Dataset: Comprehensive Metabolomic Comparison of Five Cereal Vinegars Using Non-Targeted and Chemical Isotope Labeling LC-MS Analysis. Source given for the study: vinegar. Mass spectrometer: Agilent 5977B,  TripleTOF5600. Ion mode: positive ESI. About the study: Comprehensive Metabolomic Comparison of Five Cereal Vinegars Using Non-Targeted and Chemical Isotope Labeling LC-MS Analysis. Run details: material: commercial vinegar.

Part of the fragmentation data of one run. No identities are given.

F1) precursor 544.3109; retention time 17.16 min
strong (>30%): 291.1696 499.2544 144.1020
medium (5-30%): 120.0844 498.2102 301.0760 291.1482 454.1331 70.0732 503.1078 181.1000 353.1455 328.1649 196.0827
weak (<5%): 120.0757 86.0961 342.1638 176.0791

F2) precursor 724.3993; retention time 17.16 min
strong (>30%): 559.3318 446.2382 724.3919 531.3334 233.1657 299.1696 271.1727 333.1661 261.1595 86.0985 259.1834
medium (5-30%): 305.1682 418.2220 279.1676 466.2198 401.2033 559.3040 120.0812 188.1327 418.2567 408.2102 166.0882

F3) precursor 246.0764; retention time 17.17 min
strong (>30%): 95.0143 200.0746 181.0662
medium (5-30%): 160.0785 77.0358 156.0979 201.0402 155.0831 105.0328 57.0738 56.9704 55.0179 121.0593 118.0734 98.0617 95.0553
weak (<5%): 65.0385

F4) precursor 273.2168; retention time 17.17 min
strong (>30%): 86.0979 199.1477 160.1364 81.0711 173.1345
medium (5-30%): 223.1034 86.1072 115.0558 84.9593 255.1225 67.0571

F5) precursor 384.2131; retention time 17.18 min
strong (>30%): 384.2111 59.0534 70.0689 293.0661 121.0734 117.0941 244.0969
medium (5-30%): 120.0831 161.0874 275.2043 144.1001 367.2575 155.1173 116.0745 100.0421 147.0869 175.1271
weak (<5%): 91.0544

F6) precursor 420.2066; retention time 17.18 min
strong (>30%): 316.0865 331.1146 174.0641 261.1110 187.0704 173.0591 206.0905 330.1139
medium (5-30%): 270.0854 269.0789 384.1526 219.1016 218.0946 205.0783 201.0857 128.0526 146.0668 236.0833 209.0413 131.0871 186.0734 372.1609

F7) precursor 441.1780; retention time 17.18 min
strong (>30%): 441.1794
medium (5-30%): 196.0767 218.1209 351.2107 114.0517 423.2763 86.0951 70.0659

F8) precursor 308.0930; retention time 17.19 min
strong (>30%): 290.2086
medium (5-30%): 122.0606 165.1151 262.2163 178.1222 94.0660
weak (<5%): 123.0705 136.0779 176.1132 206.1536 206.0852 148.0786 135.0679 262.1508 136.1102 192.1389 164.1000 121.0849 267.0860 203.0573 201.0362 272.1865

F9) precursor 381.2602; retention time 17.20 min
strong (>30%): 363.1689 346.1734 182.0531 132.0843 201.0512
medium (5-30%): 303.0812 143.0727

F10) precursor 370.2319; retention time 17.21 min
strong (>30%): 370.2270 160.1332 211.1416 70.0669 183.1478 86.0986
medium (5-30%): 183.1097 224.1187 73.0317 72.0829 227.0874 193.0640 183.1181 182.0600 273.2144 183.1397 169.0872

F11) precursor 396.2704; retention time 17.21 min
strong (>30%): 396.2675
medium (5-30%): 152.1019 154.1220 149.0275 378.2187 84.0435 72.0808
weak (<5%): 251.1764 223.1858 152.0673 138.0950 70.0672

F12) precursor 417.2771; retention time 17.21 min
strong (>30%): 158.1147 167.0709 86.0976 286.1795 181.0459 399.1736 72.0849 181.0664
medium (5-30%): 153.0617 205.1159 189.0651 93.0728 313.0673 187.1131 186.1135 149.0594

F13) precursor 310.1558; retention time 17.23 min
strong (>30%): 168.0796 158.0944 196.0767 167.0698 310.1565 156.0782 144.0802
medium (5-30%): 129.0692 70.0724 156.0617 197.0759 292.1402 292.1595 128.0585 157.0904 143.0685 166.1154 130.0574 101.0596 196.0628 129.0786 107.0835

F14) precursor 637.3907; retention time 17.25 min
strong (>30%): 280.1288 455.3336 393.2141 619.3057 365.2139 478.3076 506.2776
medium (5-30%): 506.3075 197.0921 584.3162 549.1213 183.1512 393.1923 70.0690 601.1793 86.0960 215.1143 211.1461 183.1430
weak (<5%): 280.1509

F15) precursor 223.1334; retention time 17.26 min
strong (>30%): 207.0309 190.9984
medium (5-30%): 164.9839 162.9665 73.0464 118.9955 160.9519 175.9749 133.0110 115.0015 75.0278 189.0205
weak (<5%): 209.0156 149.0161 209.0034 119.0792 176.9861 132.9308 61.0094 188.9815 178.9635 169.0807

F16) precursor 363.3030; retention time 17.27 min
strong (>30%): 181.0423 292.2079 245.1050 167.0416 239.1048 158.0932 132.0754 235.0577 57.0365 217.0551
medium (5-30%): 181.0510 79.0577 169.0852 121.0726 188.0920 159.0244 149.1264 120.0769

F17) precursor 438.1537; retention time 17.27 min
strong (>30%): 244.0975 438.1569
medium (5-30%): 325.1696 175.0635 307.0979 284.1001 216.0987 210.1058 208.0936 86.0994 182.1084 177.0495 420.2462
weak (<5%): 81.0750 247.1053 242.1192 218.0886

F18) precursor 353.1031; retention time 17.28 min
strong (>30%): 353.1035 338.0690 178.0775
medium (5-30%): 263.0742 132.0801 307.1424 293.1169 142.0760 208.0600 120.0854 135.0503 117.0634 235.0728 221.0592 193.1197 103.0563 86.0934 289.0634
weak (<5%): 130.0639 93.0706

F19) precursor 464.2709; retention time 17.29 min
strong (>30%): 464.2714
medium (5-30%): 365.2049 252.1164 271.1188 400.1425
weak (<5%): 321.2124 290.1092 203.0884 420.2028

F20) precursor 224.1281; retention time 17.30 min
strong (>30%): 208.0313 191.9972
medium (5-30%): 165.9744 207.0236 163.9697 161.9516 190.9989 182.1096 133.0121 189.9877 182.1245
weak (<5%): 81.0343 134.0137 74.0482 96.9372 85.9436 69.0736 132.0843 191.0142 162.9691 67.9324

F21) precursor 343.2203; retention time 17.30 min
strong (>30%): 72.0835 151.0745 152.1045 91.0577 170.1144 99.0464 146.1209 197.1155 198.1088
medium (5-30%): 79.0595 136.0508 133.1039 184.1077 69.0718 121.1005 109.0965 297.1962 101.0234 230.1021 56.0554 55.0590 156.1331

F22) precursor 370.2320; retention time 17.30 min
strong (>30%): 370.2273 70.0664 86.0981 183.1506 183.1100 160.1331 211.1452 72.0835 84.0468
medium (5-30%): 273.2235 155.1215 69.0737 146.1197 221.0675 225.1086 202.0831 197.1185 138.0904 138.0998
weak (<5%): 178.0706 131.0758 55.0561

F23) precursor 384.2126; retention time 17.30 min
strong (>30%): 144.1000 255.1318 277.0932 209.0938 84.0471 173.0973 116.0728
medium (5-30%): 70.0673 59.0550 274.0593 233.1768 367.2561 366.1642 321.0803 168.1030 86.0987 225.1242 169.0898 117.0929 335.0934 72.0831 255.1506

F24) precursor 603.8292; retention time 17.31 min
strong (>30%): 183.1506 136.0749 420.1868 464.2360 181.0994 429.2254 120.0845 211.1402 467.2075
medium (5-30%): 271.1783 392.2113 299.1692 292.1243 166.0902 86.0996 166.0799 279.1773 204.1346 452.2898 339.1850 147.0364 464.2539

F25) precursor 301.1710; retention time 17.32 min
strong (>30%): 187.1458 67.0589 97.9710 126.9802
medium (5-30%): 187.0850 173.0455 145.0921 131.0832 79.0540

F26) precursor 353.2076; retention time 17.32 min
strong (>30%): 353.2125 263.0742 158.1180 338.0744 307.1425 247.0754 293.0771 293.1254 249.0448
medium (5-30%): 194.0289 112.0392 109.0155 132.0853

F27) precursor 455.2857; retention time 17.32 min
strong (>30%): 437.1361 385.1472 352.1490 353.1521 301.1042 291.1210 175.0749 253.1551
medium (5-30%): 211.0971 166.0846

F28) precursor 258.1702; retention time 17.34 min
strong (>30%): 86.0973 99.0444 71.0516 184.1306 160.1325
medium (5-30%): 240.1653 110.0553 69.0730 166.1266 212.1527
weak (<5%): 170.1010 91.0524 166.1182 57.0711

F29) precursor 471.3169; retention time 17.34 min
strong (>30%): 86.0983 245.1810 227.1442 340.2171 199.1839
medium (5-30%): 340.2511 199.1723 277.0980 227.1808 70.0624 227.1691

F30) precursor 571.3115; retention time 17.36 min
strong (>30%): 553.2196 213.1237 432.1401 70.0690
medium (5-30%): 246.1091 525.2060 213.1107 535.2262 369.1815 258.1111 218.1198
